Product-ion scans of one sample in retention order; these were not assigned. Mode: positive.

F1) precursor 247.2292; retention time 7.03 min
Masse 229.220, Int. 100
Masse 247.232, Int. 26
Masse 117.091, Int. 17
Masse 173.172, Int. 13
Masse 230.222, Int. 13
Masse 230.176, Int. 11
Masse 124.086, Int. 11
Masse 103.082, Int. 10
Masse 123.119, Int. 8
Masse 231.226, Int. 8
Masse 227.092, Int. 6

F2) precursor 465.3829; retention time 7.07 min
Masse 283.175, Int. 100
Masse 177.112, Int. 75
Masse 89.061, Int. 39
Masse 133.089, Int. 38
Masse 271.260, Int. 21
Masse 421.357, Int. 15
Masse 239.146, Int. 11
Masse 227.237, Int. 11
Masse 284.182, Int. 11
Masse 255.231, Int. 10
Masse 419.274, Int. 9
Masse 193.107, Int. 8
Masse 221.160, Int. 8
Masse 221.133, Int. 8
Masse 334.304, Int. 8
Masse 179.145, Int. 8
Masse 205.146, Int. 7
Masse 315.285, Int. 7
Masse 377.342, Int. 7
Masse 113.131, Int. 7
Masse 370.951, Int. 7
Masse 463.337, Int. 7

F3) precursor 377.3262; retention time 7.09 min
Masse 377.331, Int. 100
Masse 195.124, Int. 76
Masse 89.061, Int. 33
Masse 133.089, Int. 22
Masse 177.116, Int. 15
Masse 107.074, Int. 7
Masse 271.256, Int. 6
Masse 196.122, Int. 5
Masse 151.095, Int. 5
Masse 183.210, Int. 4
Masse 335.223, Int. 3
Masse 100.126, Int. 3
Masse 335.182, Int. 3
Masse 321.150, Int. 3
Masse 357.270, Int. 2
Masse 141.167, Int. 2
Masse 330.273, Int. 2
Masse 125.127, Int. 2

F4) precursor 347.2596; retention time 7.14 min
Masse 285.191, Int. 100
Masse 231.030, Int. 90
Masse 283.102, Int. 88
Masse 345.133, Int. 88
Masse 239.247, Int. 86
Masse 322.160, Int. 82
Masse 123.108, Int. 72
Masse 187.112, Int. 64
Masse 107.069, Int. 62
Masse 209.086, Int. 61
Masse 312.290, Int. 60
Masse 235.127, Int. 58
Masse 272.059, Int. 58
Masse 293.216, Int. 37
Masse 261.138, Int. 30
Masse 307.200, Int. 27

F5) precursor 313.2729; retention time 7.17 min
Masse 313.277, Int. 100
Masse 245.221, Int. 20
Masse 263.236, Int. 17
Masse 153.130, Int. 12
Masse 164.156, Int. 12
Masse 193.123, Int. 11
Masse 267.234, Int. 11
Masse 280.259, Int. 10
Masse 223.140, Int. 10
Masse 137.124, Int. 9
Masse 274.157, Int. 9
Masse 268.297, Int. 9
Masse 279.232, Int. 9
Masse 209.189, Int. 8
Masse 189.117, Int. 8
Masse 175.149, Int. 8
Masse 311.324, Int. 8
Masse 247.204, Int. 7
Masse 246.226, Int. 7
Masse 294.992, Int. 7
Masse 240.231, Int. 7
Masse 311.194, Int. 7

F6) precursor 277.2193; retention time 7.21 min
Masse 119.090, Int. 100
Masse 219.214, Int. 78
Masse 107.092, Int. 75
Masse 138.052, Int. 60
Masse 139.065, Int. 59
Masse 242.186, Int. 58
Masse 199.171, Int. 57
Masse 203.157, Int. 56
Masse 145.102, Int. 48
Masse 238.031, Int. 48

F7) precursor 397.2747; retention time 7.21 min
Masse 107.069, Int. 100
Masse 187.025, Int. 33
Masse 395.384, Int. 12
Masse 267.107, Int. 7
Masse 311.299, Int. 6
Masse 317.309, Int. 6
Masse 89.068, Int. 5
Masse 108.074, Int. 5
Masse 133.084, Int. 5
Masse 105.067, Int. 4
Masse 311.274, Int. 4
Masse 271.248, Int. 4
Masse 89.055, Int. 4
Masse 171.103, Int. 4
Masse 205.031, Int. 3
Masse 126.993, Int. 3
Masse 139.176, Int. 3
Masse 331.173, Int. 3
Masse 140.150, Int. 3

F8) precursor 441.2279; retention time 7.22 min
Masse 151.098, Int. 100
Masse 361.341, Int. 37
Masse 439.286, Int. 34
Masse 99.040, Int. 31
Masse 93.066, Int. 29
Masse 189.120, Int. 25
Masse 439.328, Int. 25
Masse 257.236, Int. 24
Masse 149.111, Int. 24
Masse 423.357, Int. 23
Masse 439.227, Int. 23
Masse 178.101, Int. 22
Masse 125.094, Int. 22
Masse 237.230, Int. 22
Masse 258.172, Int. 21
Masse 238.225, Int. 21
Masse 196.103, Int. 20
Masse 219.131, Int. 20
Masse 113.065, Int. 20
Masse 97.069, Int. 19
Masse 362.336, Int. 19
Masse 438.815, Int. 19

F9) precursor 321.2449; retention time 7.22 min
Masse 319.242, Int. 100
Masse 319.225, Int. 97
Masse 231.220, Int. 67
Masse 125.124, Int. 60
Masse 265.072, Int. 59
Masse 238.217, Int. 57
Masse 205.182, Int. 49
Masse 143.055, Int. 43
Masse 313.259, Int. 42
Masse 220.217, Int. 41
Masse 293.283, Int. 38
Masse 275.187, Int. 37
Masse 305.265, Int. 36
Masse 303.257, Int. 23
Masse 233.998, Int. 17

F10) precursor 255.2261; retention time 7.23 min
Masse 237.210, Int. 100
Masse 219.198, Int. 59
Masse 238.211, Int. 20
Masse 135.108, Int. 13
Masse 153.121, Int. 12
Masse 181.153, Int. 12
Masse 139.106, Int. 12
Masse 171.141, Int. 12
Masse 185.146, Int. 11
Masse 163.141, Int. 11
Masse 163.152, Int. 11
Masse 149.125, Int. 11
Masse 123.113, Int. 10
Masse 167.144, Int. 10
Masse 129.085, Int. 9
Masse 143.098, Int. 9
Masse 125.091, Int. 9
Masse 199.177, Int. 9
Masse 121.095, Int. 9
Masse 107.079, Int. 8
Masse 95.082, Int. 8
Masse 220.202, Int. 8

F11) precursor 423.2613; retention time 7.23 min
Masse 423.260, Int. 100
Masse 341.285, Int. 8
Masse 255.222, Int. 8
Masse 109.093, Int. 7
Masse 191.177, Int. 6
Masse 143.024, Int. 5
Masse 182.945, Int. 5
Masse 89.054, Int. 5
Masse 179.074, Int. 5
Masse 115.073, Int. 5
Masse 199.158, Int. 5
Masse 385.197, Int. 5
Masse 181.107, Int. 4
Masse 187.143, Int. 4
Masse 353.259, Int. 4
Masse 149.066, Int. 4
Masse 261.216, Int. 4
Masse 203.106, Int. 4
Masse 378.356, Int. 4
Masse 111.042, Int. 4
Masse 137.096, Int. 4
Masse 184.944, Int. 4

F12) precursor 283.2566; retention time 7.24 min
Masse 243.225, Int. 100
Masse 283.260, Int. 85
Masse 121.096, Int. 57
Masse 261.236, Int. 52
Masse 97.099, Int. 45
Masse 95.082, Int. 41
Masse 207.197, Int. 38
Masse 237.220, Int. 32
Masse 225.211, Int. 30
Masse 265.252, Int. 30
Masse 219.204, Int. 29
Masse 125.134, Int. 25
Masse 220.212, Int. 24
Masse 114.090, Int. 21
Masse 223.107, Int. 20
Masse 251.235, Int. 20
Masse 248.245, Int. 19
Masse 251.268, Int. 19
Masse 167.137, Int. 17
Masse 262.250, Int. 17
Masse 109.085, Int. 16
Masse 225.234, Int. 16

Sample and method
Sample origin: Homo sapiens
Mass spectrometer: maXis
Preparation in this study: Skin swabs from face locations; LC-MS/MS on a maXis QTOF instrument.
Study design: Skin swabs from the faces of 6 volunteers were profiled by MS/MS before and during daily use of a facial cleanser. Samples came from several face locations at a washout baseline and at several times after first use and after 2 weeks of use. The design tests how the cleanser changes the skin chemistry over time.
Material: facial skin swab
Treatment: no cleanser (washout, water only)
Time: end of washout, week 4
Project: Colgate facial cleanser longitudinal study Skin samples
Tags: Facial cleanser, skin, temporal
